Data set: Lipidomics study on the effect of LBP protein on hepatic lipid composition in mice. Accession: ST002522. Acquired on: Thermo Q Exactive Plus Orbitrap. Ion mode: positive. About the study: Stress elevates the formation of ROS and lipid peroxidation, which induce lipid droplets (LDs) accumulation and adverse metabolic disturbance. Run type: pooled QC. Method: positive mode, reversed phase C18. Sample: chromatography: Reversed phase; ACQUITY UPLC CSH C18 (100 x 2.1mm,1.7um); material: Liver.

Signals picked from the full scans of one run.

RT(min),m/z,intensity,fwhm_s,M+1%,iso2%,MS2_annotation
17.36,1713.5894,2.8e7,4,119,71,
17.36,948.8984,2.2e7,6,59,25,
17.36,962.9132,2.1e7,6,57,30,
17.36,1765.6203,2.1e7,7,108,68,
17.36,301.5435,1.3e7,10,-,-,
17.37,852.8044,1.7e9,6,61,18,
17.37,1687.5736,1.8e7,5,127,-,
17.37,213.1976,1.8e7,6,19,-,
17.39,922.8828,2.7e7,5,74,21,
17.39,936.8982,2.4e7,6,67,19,
17.40,857.7598,1.4e7,6,68,19,
17.42,876.8039,3.0e8,9,57,-,TG 52:2; C55H102O6 [M+NH4]+
17.42,874.7887,1.6e8,7,61,-,
17.42,902.8197,8.3e7,9,65,-,TG 54:3; C57H104O6 [M+NH4]+
17.42,848.7735,6.0e7,7,57,-,TG 50:2; C53H98O6 [M+NH4]+
17.42,900.8039,4.8e7,7,64,-,
17.42,872.7739,4.1e7,7,64,-,
17.42,898.7894,2.6e7,7,62,-,C55H105NNaO6+
17.42,846.7581,1.7e7,6,51,-,
17.42,924.8059,1.6e7,7,-,-,
17.42,926.8179,1.4e7,6,62,-,
17.43,944.8672,4.9e7,5,74,34,C60H110O6 [M+NH4]+
17.43,796.7420,2.3e7,4,60,13,TG 46:0; C49H94O6 [M+NH4]+
17.45,918.8512,2.1e8,5,67,25,TG 55:2; C58H108O6 [M+NH4]+
17.45,982.8834,2.0e7,10,71,-,TG 60:5; C63H112O6 [M+NH4]+
17.47,892.8356,2.0e8,5,61,23,TG 53:1; C56H106O6 [M+NH4]+
17.47,866.8204,1.9e8,5,61,19,
17.47,836.8098,2.9e7,4,55,15,C53H102O5 [M+NH4]+
17.49,862.8260,4.0e7,5,56,20,C55H104O5 [M+NH4]+
17.49,888.8419,2.3e7,5,68,24,C57H110NO5+
17.54,958.8828,4.0e8,4,70,29,TG 58:3; C61H112O6 [M+NH4]+
17.54,984.8983,2.9e7,5,77,-,
17.54,937.8227,2.1e7,5,61,-,
17.55,932.8673,1.1e9,4,67,25,TG 56:2; C59H110O6 [M+NH4]+
17.55,1002.9475,2.2e7,5,78,26,
17.55,1016.9628,2.0e7,5,66,-,
17.55,233.2135,1.6e7,4,25,-,
17.57,906.8512,1.3e9,4,66,24,TG 54:1; C57H108O6 [M+NH4]+
17.57,824.7731,2.5e8,5,57,18,
17.57,850.7889,1.1e8,6,62,-,
17.57,976.9310,2.2e7,4,67,23,
17.57,990.9468,1.8e7,4,59,20,
17.57,633.5844,1.7e7,6,42,-,C41H77O4+
17.57,226.7093,1.4e7,4,-,-,
17.57,551.5055,1.3e7,5,54,-,
17.59,880.8357,2.6e9,5,62,20,TG 52:0; C55H106O6 [M+NH4]+
17.59,579.5368,7.0e7,5,48,8,
17.59,607.5687,5.2e7,5,40,12,
17.59,950.9142,4.3e7,5,66,21,
17.59,220.2053,2.7e7,5,19,-,
17.59,220.2122,1.8e7,5,18,-,
17.59,1769.6531,1.7e7,4,130,91,
17.59,220.4560,1.7e7,5,-,-,
17.61,1743.6364,4.3e7,5,105,66,
17.61,964.9299,3.6e7,5,62,20,
17.62,885.7907,2.3e7,6,66,21,
17.66,946.8828,3.2e7,6,61,28,TG 57:2; C60H112O6 [M+NH4]+
17.66,838.7887,2.2e7,4,52,19,TG 49:0; C52H100O6 [M+NH4]+
17.68,920.8668,3.9e7,5,72,-,TG 55:1; C58H110O6 [M+NH4]+
17.70,894.8511,7.7e7,4,65,22,TG 53:0; C56H108O6 [M+NH4]+
17.70,864.8412,3.2e7,4,61,-,C55H106O5 [M+NH4]+
17.70,890.8568,2.3e7,5,61,23,C57H112NO5+
17.70,916.8725,1.3e7,4,61,25,
17.71,878.8193,3.1e8,5,61,-,TG 52:1; C55H104O6 [M+NH4]+
17.73,852.8046,1.1e9,5,60,19,
17.73,579.5368,3.8e7,5,42,-,C37H71O4+
17.73,857.7593,2.6e7,5,58,17,
17.73,922.8806,2.1e7,6,65,22,
17.73,551.5054,1.9e7,5,37,8,C35H67O4+
17.75,986.9146,4.2e7,6,71,30,TG 60:3; C63H116O6 [M+NH4]+
17.76,960.8984,1.4e8,4,69,25,TG 58:2; C61H114O6 [M+NH4]+
17.78,934.8823,1.8e8,5,65,-,
17.80,908.8667,8.6e8,5,64,21,
17.80,607.5686,3.2e7,7,47,10,
17.80,866.8201,2.6e7,6,59,20,
17.80,913.8224,1.9e7,5,72,21,
17.80,992.9617,1.8e7,5,76,23,
17.80,978.9458,1.6e7,5,74,-,C62H124NO6+
17.86,880.8358,8.7e8,5,61,20,TG 52:0; C55H106O6 [M+NH4]+
17.86,906.8509,6.7e7,6,66,-,TG 54:1; C57H108O6 [M+NH4]+
17.86,885.7906,2.5e7,7,61,22,C55H106O6 [M+Na]+
17.86,579.5370,2.5e7,5,38,-,C37H71O4+
17.86,964.9301,1.6e7,5,72,24,
17.86,950.9141,1.5e7,5,63,21,C60H120NO6+
17.90,892.8725,2.1e7,4,68,-,C57H114NO5+
17.96,988.9307,2.6e7,5,66,29,TG 60:2; C63H118O6 [M+NH4]+
17.97,962.9145,3.3e7,5,69,-,C61H120NO6+
17.99,936.8984,2.6e7,6,64,21,
18.01,908.8668,1.2e8,5,63,20,TG 54:0; C57H110O6 [M+NH4]+
18.06,1049.9310,2.0e7,5,80,31,
18.08,1066.9570,8.3e7,7,79,31,
18.10,793.6887,2.0e7,16,58,19,
18.22,1263.1907,3.5e7,6,100,49,
18.26,1094.9878,1.5e7,6,75,-,
18.28,1068.9642,1.6e7,5,-,-,
18.28,1097.0271,1.4e7,5,81,33,
18.28,1071.0108,1.3e7,6,84,34,
18.40,1066.9571,8.4e7,5,79,31,
18.40,1331.2539,2.7e7,5,106,53,
18.40,1151.0552,1.4e7,6,82,37,
18.42,1099.0413,3.9e7,5,80,34,
18.42,1125.0571,3.0e7,5,84,38,
18.42,1073.0253,2.0e7,5,77,30,
18.55,1127.0721,4.9e7,5,80,33,
18.55,1153.0878,1.3e7,6,82,43,
18.57,1101.0566,3.4e7,5,77,33,
18.69,1155.1037,2.2e7,5,90,40,
18.69,1129.0882,2.0e7,5,80,33,
19.30,824.7735,4.7e7,13,-,-,
19.34,852.8048,3.0e8,5,58,18,
19.34,878.8200,9.4e7,6,64,-,TG 52:1; C55H104O6 [M+NH4]+
19.34,904.8357,2.1e7,6,69,-,TG 54:2; C57H106O6 [M+NH4]+
19.34,857.7597,1.8e7,8,55,18,
19.36,866.8208,1.5e7,5,62,17,
19.38,880.8358,4.7e8,6,61,20,TG 52:0; C55H106O6 [M+NH4]+
19.38,906.8511,9.9e7,5,69,-,
19.38,579.5371,1.6e7,9,38,9,C37H71O4+
19.40,885.7908,1.9e7,6,61,20,C55H106NaO6+
19.40,964.9303,1.4e7,6,69,25,
19.44,908.8670,1.9e8,5,62,21,TG 54:0; C57H110O6 [M+NH4]+
19.44,913.8226,1.3e7,6,69,18,
19.66,874.7895,3.2e7,9,-,-,
20.49,876.8044,3.7e7,7,56,-,TG 52:2; C55H102O6 [M+NH4]+
20.49,874.7902,3.0e7,7,59,-,
20.72,876.8039,1.2e8,5,56,26,TG 52:2; C55H102O6 [M+NH4]+
20.72,874.7898,1.0e8,3,59,-,
20.72,902.8189,4.1e7,3,60,-,TG 54:3; C57H104O6 [M+NH4]+
20.72,872.7751,3.4e7,3,61,-,
20.72,848.7740,3.2e7,3,55,-,TG 50:2; C53H98O6 [M+NH4]+
20.72,900.8039,3.2e7,3,58,-,
20.72,904.8334,2.7e7,5,52,24,
20.72,850.7884,2.4e7,3,51,-,
20.72,898.7882,2.0e7,3,61,-,
20.72,881.7595,1.7e7,8,55,24,
20.72,852.8040,1.6e7,5,52,16,
20.72,846.7591,1.4e7,3,62,-,
20.72,879.7441,1.4e7,6,55,-,C55H100O6 [M+Na]+
21.08,876.8043,2.3e7,7,56,25,TG 52:2; C55H102O6 [M+NH4]+
21.08,874.7896,1.8e7,6,60,-,
21.17,760.5872,1.9e7,5,43,12,PC 34:1; C42H82NO8P [M+H]+
21.17,758.5737,1.8e7,5,46,-,PC 34:2; C42H80NO8P [M+H]+
21.17,876.8041,1.7e7,5,56,25,TG 52:2; C55H102O6 [M+NH4]+
21.17,782.5734,1.5e7,5,48,-,
21.17,874.7898,1.4e7,5,59,-,
21.17,806.5736,1.4e7,5,51,-,
